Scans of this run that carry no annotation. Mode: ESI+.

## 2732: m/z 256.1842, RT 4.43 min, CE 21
(256.1842,100), (194.0094,12), (88.0757,6)

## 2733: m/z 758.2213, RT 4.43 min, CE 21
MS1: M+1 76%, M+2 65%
(758.2219,100), (616.3601,3), (503.1078,11), (475.0047,3), (429.0884,10), (419.6809,3), (415.0380,14), (359.0280,13), (355.0701,14), (341.0181,9), (315.8028,2), (309.1639,3), (299.0616,25), (292.0585,3), (285.0094,3), (281.0510,14), (239.0951,5), (225.0429,4), (221.0843,11), (184.0732,5), (149.0447,7), (124.8979,3)

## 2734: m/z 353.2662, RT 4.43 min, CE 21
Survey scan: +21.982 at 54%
(353.2662,100), (244.0673,7), (228.7472,7), (212.9609,7), (203.0849,40), (109.0524,8), (105.0837,6), (97.9010,8), (93.0775,8), (80.9479,13)

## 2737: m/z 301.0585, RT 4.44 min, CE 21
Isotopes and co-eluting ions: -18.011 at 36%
(301.0583,100), (242.1895,21), (164.9199,24), (157.0864,23), (84.1176,23)

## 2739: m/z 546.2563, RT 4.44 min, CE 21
(546.2547,75), (532.8073,4), (485.2038,4), (389.6606,4), (207.9977,4), (185.0765,4), (184.0732,100), (167.9799,5), (164.9212,3), (143.0577,3), (138.8244,4), (112.1242,4)

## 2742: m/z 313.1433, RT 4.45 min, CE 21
(299.0619,100), (297.0459,15), (281.0510,38), (216.0469,6), (203.0850,32), (149.0236,5), (91.0545,6), (61.9474,5), (50.9628,5)

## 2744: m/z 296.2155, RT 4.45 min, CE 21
(296.2155,100), (283.0310,3), (281.0511,30), (212.9570,3), (207.1856,40), (139.9535,2), (125.1071,23), (90.9768,3), (54.9902,3)

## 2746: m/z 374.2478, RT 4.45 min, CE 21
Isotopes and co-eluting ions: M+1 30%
(267.0365,76), (181.8714,71), (167.3077,100), (144.2277,78), (140.4789,68), (102.3067,73), (93.7662,75), (92.3003,73), (61.0961,83), (55.0188,81)

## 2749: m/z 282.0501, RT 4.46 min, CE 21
(282.0518,100), (200.1353,16), (195.8366,19), (151.8224,15)

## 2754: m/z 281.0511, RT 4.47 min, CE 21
(281.0508,100), (251.0049,4), (238.0241,3), (60.0505,4)

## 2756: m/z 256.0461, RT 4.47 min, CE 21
(256.0460,100), (194.0094,67), (88.0757,29)

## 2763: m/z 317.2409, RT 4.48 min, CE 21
(304.3075,19), (299.1621,37), (269.2893,19), (168.0889,19), (137.8300,18), (127.0828,15), (118.0734,33), (107.9895,18), (102.1276,100), (87.9787,17)

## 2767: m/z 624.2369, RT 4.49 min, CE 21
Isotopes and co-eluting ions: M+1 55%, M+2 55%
(624.2352,100), (369.1197,40), (320.2466,32), (295.1029,56), (289.0096,29), (239.0948,47), (225.0419,34), (221.0845,41), (94.9462,31), (79.9454,33)

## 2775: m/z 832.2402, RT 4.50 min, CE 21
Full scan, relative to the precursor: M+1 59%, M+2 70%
(832.2402,100), (672.8165,6), (573.2758,7), (547.3270,7), (415.0387,8), (403.0379,6), (359.0282,8), (355.0696,57), (333.1806,6), (299.0624,15), (281.0519,10), (238.1328,7), (221.0847,9), (154.8641,7), (132.0987,7), (106.0586,6), (99.0858,7)

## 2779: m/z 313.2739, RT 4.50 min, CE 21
(313.2739,74), (300.0621,9), (299.0616,100), (297.0462,9), (281.0508,36), (203.0850,30), (149.0235,6), (123.1175,5), (91.0544,9), (78.9072,5), (71.9169,5)

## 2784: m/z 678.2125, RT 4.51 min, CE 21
(655.3621,27), (650.8619,26), (555.0868,60), (527.0543,64), (470.9936,40), (452.9822,71), (438.9664,100), (424.9509,48), (288.7761,25), (276.3250,28), (144.0894,25), (89.0597,28)

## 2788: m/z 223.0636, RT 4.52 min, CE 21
(223.0638,100), (207.0330,10)

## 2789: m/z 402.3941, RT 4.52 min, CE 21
(402.3937,100), (355.2967,4), (283.2632,7), (273.2383,3), (188.2235,3), (157.0123,4), (78.9811,4)

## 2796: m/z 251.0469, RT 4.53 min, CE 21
(251.0467,100), (223.0746,4), (140.0161,4), (104.0526,4), (104.0483,4), (74.0087,4)

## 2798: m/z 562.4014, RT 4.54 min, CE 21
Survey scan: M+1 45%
(562.4018,18), (230.8026,11), (221.9029,12), (166.0239,12), (161.0168,13), (88.1120,100)

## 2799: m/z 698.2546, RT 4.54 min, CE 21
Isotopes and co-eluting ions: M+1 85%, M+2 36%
(698.2571,100), (436.3733,22), (369.1227,40), (319.9632,19), (295.1035,35), (245.0126,18), (221.0844,45), (96.9658,16)

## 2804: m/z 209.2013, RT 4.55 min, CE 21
(209.2012,100), (149.0232,3), (110.0540,1)

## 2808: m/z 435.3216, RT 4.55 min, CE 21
(276.7090,79), (257.6871,78), (221.4159,86), (118.6783,76), (107.5069,89), (103.7810,80), (88.4268,100), (83.5329,91)

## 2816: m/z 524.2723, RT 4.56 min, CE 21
(524.2723,100), (506.3539,3), (481.2309,6), (463.2196,3), (339.2894,5), (202.0887,3), (186.0776,11), (185.0771,19), (184.0734,61), (167.9801,4), (104.1071,3)

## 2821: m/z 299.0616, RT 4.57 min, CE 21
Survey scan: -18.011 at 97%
(299.0617,100), (290.7671,4), (283.0488,14), (281.0506,29), (73.9198,4)

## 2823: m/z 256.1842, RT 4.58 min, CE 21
(256.1842,100), (194.0093,11), (88.0756,6)

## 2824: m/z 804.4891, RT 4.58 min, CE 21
(804.4893,100), (531.5118,18), (424.3087,17), (406.4180,20), (373.2163,18), (133.0859,22), (105.0697,20), (102.9493,20), (89.0596,19)

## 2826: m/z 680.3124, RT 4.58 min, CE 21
(680.3093,59), (630.8510,13), (621.6255,13), (615.8441,12), (544.3370,100), (485.2639,49), (458.0605,13), (453.6750,13), (343.9028,13), (316.0527,13), (246.2698,14), (220.1765,14), (207.8708,12), (180.7925,13), (146.9821,17), (126.8297,13), (97.0489,12), (72.9759,14)

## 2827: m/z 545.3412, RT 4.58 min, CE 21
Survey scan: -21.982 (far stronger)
(545.3403,100), (486.2663,36), (351.0902,6), (340.2926,9), (337.1914,5), (219.8344,6), (184.0732,82), (155.8929,6), (146.9817,22), (115.0152,7), (59.9581,5)

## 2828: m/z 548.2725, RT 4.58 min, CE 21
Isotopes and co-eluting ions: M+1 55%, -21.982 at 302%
(548.2725,100), (505.2319,6), (487.2217,6), (441.2117,2), (364.9802,3), (184.0733,11), (179.9839,3), (176.1677,3), (167.9799,3), (112.0690,3), (74.0964,6)

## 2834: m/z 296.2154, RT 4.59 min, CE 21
(296.2154,100), (281.0511,27), (209.1957,2), (207.1855,38), (178.8987,2), (157.0793,2), (154.9438,2), (125.1073,24), (112.0285,2), (90.9765,3)

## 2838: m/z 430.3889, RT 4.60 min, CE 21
(430.3875,100), (360.0280,32), (335.9288,15), (311.2943,58), (158.9641,45), (130.8391,14), (121.9695,15), (109.1465,16), (98.9843,23), (70.1045,13), (65.0197,13)

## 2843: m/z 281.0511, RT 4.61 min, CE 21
(281.0509,100), (203.0853,21), (103.9839,3)

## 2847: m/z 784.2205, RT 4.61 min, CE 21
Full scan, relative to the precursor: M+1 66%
(784.2267,30), (670.2638,31), (587.0184,48), (564.4763,29), (558.9926,69), (544.9730,35), (541.6281,28), (512.9487,100), (451.9174,30), (289.1098,24)

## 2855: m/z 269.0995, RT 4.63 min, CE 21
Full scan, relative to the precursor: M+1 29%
(269.0995,100), (203.0857,10), (123.1171,2), (95.0854,1), (57.0698,1)

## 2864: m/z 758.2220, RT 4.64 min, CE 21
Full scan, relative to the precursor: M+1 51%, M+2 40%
(758.2214,100), (693.3733,4), (558.6769,3), (521.7403,3), (503.1071,14), (498.9212,4), (429.0895,15), (415.0369,18), (359.0280,17), (355.0708,10), (341.0176,6), (299.0616,31), (281.0505,14), (239.0948,6), (225.0423,4), (221.0845,8), (203.0854,16), (184.0731,3), (175.8244,3), (149.0451,6), (96.9096,3), (90.1069,3)

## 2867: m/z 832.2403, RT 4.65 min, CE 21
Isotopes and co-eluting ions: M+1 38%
(832.2385,100), (584.3253,7), (503.9902,6), (359.3901,8), (355.0699,56), (320.9331,7), (314.7472,6), (299.0620,22), (281.0520,10), (239.0952,13), (225.0436,7), (221.0851,11), (149.0458,7), (133.0401,6), (89.9380,7)

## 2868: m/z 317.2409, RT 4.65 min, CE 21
(222.8491,26), (219.9776,29), (151.9903,30), (118.1181,27), (102.1279,100), (50.0241,28)

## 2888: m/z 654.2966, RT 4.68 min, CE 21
(654.2932,56), (593.1775,16), (518.3208,100), (512.0729,13), (459.2481,37), (373.3878,14), (343.8191,11), (297.2214,13), (207.9503,12), (194.2184,13), (149.8438,13), (116.8735,11), (104.1069,28), (97.0588,13), (93.9282,12)

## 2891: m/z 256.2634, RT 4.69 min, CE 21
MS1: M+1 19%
(256.2632,100), (194.0092,1)

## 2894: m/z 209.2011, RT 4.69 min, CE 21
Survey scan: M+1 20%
(209.2011,100), (149.0240,3), (82.8723,1), (68.9525,1)

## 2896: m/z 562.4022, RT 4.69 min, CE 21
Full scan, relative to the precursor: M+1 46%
(562.4028,23), (466.5458,9), (446.9172,10), (418.2927,9), (367.3659,9), (261.0556,8), (88.1120,100), (71.0014,8)

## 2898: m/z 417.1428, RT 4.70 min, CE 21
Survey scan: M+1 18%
(417.1423,56), (309.0127,7), (291.0019,100), (276.9856,20)

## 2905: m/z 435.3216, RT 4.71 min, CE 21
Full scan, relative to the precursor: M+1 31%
(433.6583,91), (384.8856,81), (205.7713,100), (193.9347,91), (99.9291,90), (65.9855,93)

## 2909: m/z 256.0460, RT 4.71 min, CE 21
(256.0458,100), (203.0851,47), (194.0092,70), (88.0757,36)

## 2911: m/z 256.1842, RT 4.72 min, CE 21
(256.1844,100), (203.0851,10), (194.0093,11), (88.0758,8)

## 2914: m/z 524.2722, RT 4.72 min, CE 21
(524.2725,100), (506.3514,4), (505.3463,2), (463.2196,18), (339.2885,4), (186.0780,9), (185.0769,18), (184.0733,53), (167.9799,6), (146.0053,2), (105.1103,5), (104.1070,15)

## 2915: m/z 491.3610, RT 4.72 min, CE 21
(491.3602,68), (469.8215,4), (222.1157,4), (203.0858,27), (184.0733,100), (102.1277,30), (89.9967,4), (88.1119,5), (71.9101,4), (61.8970,4)

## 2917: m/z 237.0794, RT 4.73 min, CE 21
(237.0792,100), (222.1409,3), (221.8322,2), (219.2103,5), (131.0855,73)

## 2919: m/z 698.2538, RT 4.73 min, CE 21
(698.2550,100), (605.4750,28), (343.2841,27), (336.1939,28), (295.1031,47), (239.0951,40), (225.0423,27), (221.0853,40), (202.0654,41), (169.9187,23), (148.1833,25), (83.9396,23)

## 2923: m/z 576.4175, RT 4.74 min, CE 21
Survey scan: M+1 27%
(576.4199,42), (355.3097,9), (138.8609,8), (102.1277,100), (88.1121,11)

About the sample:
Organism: Homo sapiens; human cytomegalovirus
Acquired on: Thermo Orbitrap Exploris 240
Study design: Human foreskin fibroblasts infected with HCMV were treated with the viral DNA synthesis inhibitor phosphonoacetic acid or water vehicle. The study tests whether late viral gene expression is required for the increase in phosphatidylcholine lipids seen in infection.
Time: 72 hours post infection
Material: cultured primary fibroblast cells
Treatment: HCMV infection with phosphonoacetic acid
Strain: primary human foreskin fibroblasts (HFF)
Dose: 100 ug/mL
Method: positive mode, reversed phase C18
Dataset: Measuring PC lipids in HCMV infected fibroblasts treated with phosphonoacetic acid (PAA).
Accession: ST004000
